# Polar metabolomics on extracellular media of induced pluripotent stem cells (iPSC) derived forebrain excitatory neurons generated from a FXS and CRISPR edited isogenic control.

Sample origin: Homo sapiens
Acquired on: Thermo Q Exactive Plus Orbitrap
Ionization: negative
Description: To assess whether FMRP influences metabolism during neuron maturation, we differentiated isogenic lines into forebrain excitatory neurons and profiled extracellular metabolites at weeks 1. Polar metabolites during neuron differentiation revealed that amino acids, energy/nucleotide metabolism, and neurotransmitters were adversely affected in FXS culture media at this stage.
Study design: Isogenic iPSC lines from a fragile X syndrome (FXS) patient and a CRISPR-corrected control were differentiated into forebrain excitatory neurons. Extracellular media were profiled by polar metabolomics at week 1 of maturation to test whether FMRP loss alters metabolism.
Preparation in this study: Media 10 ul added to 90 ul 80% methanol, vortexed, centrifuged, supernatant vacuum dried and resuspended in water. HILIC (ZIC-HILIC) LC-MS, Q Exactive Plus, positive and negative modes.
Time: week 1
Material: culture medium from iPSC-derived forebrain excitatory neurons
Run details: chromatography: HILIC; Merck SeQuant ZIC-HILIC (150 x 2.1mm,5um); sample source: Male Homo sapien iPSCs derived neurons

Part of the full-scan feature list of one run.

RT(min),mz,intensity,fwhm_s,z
9.78,193.009,5.0e4,7,-
9.78,108.032,4.7e4,9,-
9.78,239.068,4.4e4,4,-
9.78,165.074,4.1e4,89,-
9.78,226.109,4.0e4,6,-
9.78,411.036,3.9e4,20,-
9.78,84.019,3.8e4,19,-
9.78,220.084,3.6e4,6,-
9.78,78.965,3.4e4,22,-
9.78,254.105,3.3e4,7,-
9.78,164.027,3.0e4,22,-
9.78,117.054,2.9e4,9,-
9.81,215.017,1.0e5,36,-
9.81,161.082,9.8e4,12,-
9.81,626.090,7.5e4,20,-
9.81,147.055,4.8e4,32,-
9.81,149.054,4.5e4,6,-
9.81,404.123,4.5e4,25,-
9.81,842.113,4.5e4,16,-
9.81,215.068,3.8e4,12,-
9.84,280.068,1.1e5,11,-
9.86,408.970,3.6e4,13,-
9.86,381.085,3.4e4,10,1
9.91,74.992,1.4e5,13,-
9.91,370.087,6.5e4,9,1
9.91,406.903,4.4e4,6,-
9.93,90.970,2.7e5,23,-
9.93,168.974,4.9e4,10,-
9.93,278.013,1.5e5,8,1
9.95,238.870,3.6e4,7,-
9.98,125.023,3.6e4,28,-
10.00,112.984,3.9e4,19,-
10.00,77.968,3.6e4,20,-
10.03,74.992,1.7e5,10,-
10.05,117.020,1.4e5,13,-
10.05,156.056,1.3e5,19,-
10.05,150.030,1.2e5,25,-
10.05,178.061,1.1e5,23,-
10.05,199.062,1.1e5,19,-
10.05,203.093,1.0e5,17,-
10.05,255.100,9.8e4,6,-
10.05,205.073,9.2e4,23,-
10.05,169.051,9.1e4,17,-
10.05,107.036,9.0e4,6,-
10.05,191.093,8.7e4,25,-
10.05,239.105,8.2e4,6,-
10.05,199.073,8.0e4,29,-
10.05,230.104,7.4e4,14,1
10.05,140.045,7.2e4,20,-
10.05,217.073,7.1e4,23,-
10.05,229.084,7.1e4,16,-
10.05,240.089,6.7e4,13,-
10.05,185.046,6.6e4,23,-
10.05,242.105,6.1e4,20,-
10.05,190.061,5.8e4,17,-
10.05,172.070,5.3e4,25,-
10.05,227.104,5.2e4,4,-
10.05,115.029,5.0e4,22,-
10.05,251.105,4.9e4,15,-
10.05,195.067,4.9e4,20,-
10.05,244.084,4.8e4,8,-
10.05,182.056,4.5e4,23,-
10.05,160.070,4.4e4,22,-
10.05,222.078,4.3e4,7,-
10.05,221.104,3.8e4,14,-
10.05,180.041,3.8e4,12,-
10.05,95.060,3.6e4,14,-
10.05,174.041,3.6e4,6,-
10.05,167.107,3.5e4,20,-
10.05,170.072,3.4e4,9,-
10.05,231.088,3.3e4,3,-
10.05,234.099,3.3e4,5,-
10.05,235.074,3.2e4,4,-
10.05,106.048,3.0e4,7,-
10.05,94.971,2.9e4,7,-
10.08,122.966,5.2e4,57,-
10.08,212.057,4.4e4,22,-
10.08,146.046,4.3e4,22,-
10.08,158.054,4.0e4,6,-
10.08,140.978,3.1e4,20,-
10.08,153.066,3.1e4,7,-
10.08,126.019,3.0e4,10,-
10.08,131.043,2.9e4,20,-
10.10,154.946,1.2e5,60,-
10.10,176.043,1.1e5,36,-
10.10,155.065,1.0e5,32,-
10.10,148.062,7.8e4,20,-
10.10,94.040,6.2e4,13,-
10.10,187.073,4.7e4,17,-
10.10,230.068,4.5e4,25,-
10.10,100.003,4.2e4,28,-
10.10,220.084,4.0e4,10,-
10.10,173.957,3.9e4,55,-
10.10,163.039,3.9e4,46,-
10.10,144.019,3.7e4,19,-
10.12,76.003,5.9e4,13,-
10.12,93.045,5.5e4,26,-
10.12,153.030,4.3e4,61,-
10.12,151.039,4.3e4,52,-
10.12,112.050,3.3e4,22,-
10.15,118.050,2.3e5,14,-
10.15,137.046,5.4e4,23,-
10.15,115.014,4.4e4,13,-
10.15,185.154,4.3e4,44,-
10.15,197.083,4.2e4,19,-
10.15,176.065,3.6e4,9,-
10.15,165.074,3.2e4,10,-
10.15,151.075,3.1e4,65,-
10.17,188.057,1.2e5,19,-
10.17,134.071,1.1e5,28,-
10.17,94.003,1.1e5,23,-
10.17,160.062,9.8e4,16,-
10.17,143.035,7.6e4,22,-
10.17,165.077,7.5e4,23,-
10.17,243.100,6.9e4,24,1
10.17,162.030,6.2e4,19,-
10.17,104.024,6.1e4,19,-
10.17,149.054,5.0e4,13,-
10.17,110.071,4.6e4,35,-
10.17,123.030,4.5e4,17,-
10.17,79.029,4.5e4,16,-
10.17,77.968,4.1e4,48,-
10.17,80.010,4.0e4,17,-
10.17,97.003,3.9e4,17,-
10.17,227.068,3.8e4,6,-
10.17,246.100,3.6e4,16,-
10.17,178.073,3.6e4,17,-
10.17,188.939,3.6e4,54,-
10.17,141.029,3.5e4,16,-
10.17,135.038,3.0e4,19,-
10.20,169.097,2.0e5,57,-
10.20,162.078,8.1e4,25,-
10.20,222.915,7.6e4,56,-
10.20,335.158,6.2e4,13,1
10.20,156.066,3.7e4,68,-
10.22,228.932,7.8e4,54,-
10.22,174.041,3.2e4,7,-
10.24,118.050,2.0e5,9,-
10.24,117.019,9.9e4,9,-
10.24,224.094,6.0e4,19,-
10.24,196.935,5.5e4,52,-
10.24,252.100,4.6e4,42,-
10.24,119.035,3.9e4,10,-
10.24,189.041,3.7e4,17,-
10.24,263.125,3.6e4,14,-
10.24,211.097,3.4e4,63,-
10.24,129.018,3.4e4,20,-
10.24,239.040,3.0e4,25,-
10.24,217.109,3.0e4,28,-
10.27,87.044,2.3e5,166,-
10.27,307.151,7.0e4,13,1
10.27,206.046,3.1e4,6,-
10.27,187.108,3.0e4,6,-
10.29,251.097,1.3e5,28,-
10.29,282.111,1.1e5,29,1
10.29,283.104,3.6e4,22,-
10.29,140.977,3.1e4,22,-
10.32,176.082,7.7e4,23,-
10.32,226.073,6.4e4,3,-
10.32,223.073,5.4e4,3,-
10.32,126.019,4.1e4,12,-
10.32,249.089,3.4e4,4,-
10.32,218.104,2.9e4,7,-
10.34,216.036,3.7e4,38,-
10.34,265.093,3.4e4,33,-
10.36,233.086,1.2e5,33,-
10.36,78.966,3.4e4,16,-
10.39,246.930,5.6e4,54,-
10.39,158.943,3.6e4,48,-
10.39,167.107,3.1e4,13,-
10.41,106.980,4.2e4,31,-
10.41,141.030,3.1e4,13,-
10.41,224.916,2.9e4,32,-
10.42,425.081,6.3e4,15,-
10.44,264.101,1.1e5,36,-
10.44,117.019,7.4e4,15,-
10.44,149.054,3.8e4,12,-
10.44,104.024,3.5e4,7,-
10.44,117.045,3.1e4,7,-
10.44,84.019,3.1e4,7,-
10.44,187.098,2.9e4,6,-
10.46,156.942,1.3e5,57,-
10.46,180.957,1.0e5,57,-
10.46,134.071,6.1e4,10,-
10.46,180.077,3.4e4,7,-
10.49,74.023,1.9e5,10,-
10.49,188.954,5.3e4,55,-
10.49,91.039,3.3e4,48,-
10.51,118.050,1.7e5,16,-
10.51,162.959,1.4e5,55,-
10.51,219.562,1.3e5,15,-
10.51,238.870,3.6e4,9,-
10.51,440.133,2.1e5,12,1
10.53,165.074,3.2e4,9,-
10.56,172.051,8.4e4,19,-
10.56,244.084,5.8e4,3,-
10.56,201.089,4.3e4,19,-
10.56,180.077,4.1e4,26,-
10.56,218.104,3.8e4,26,-
10.56,220.064,3.3e4,10,-
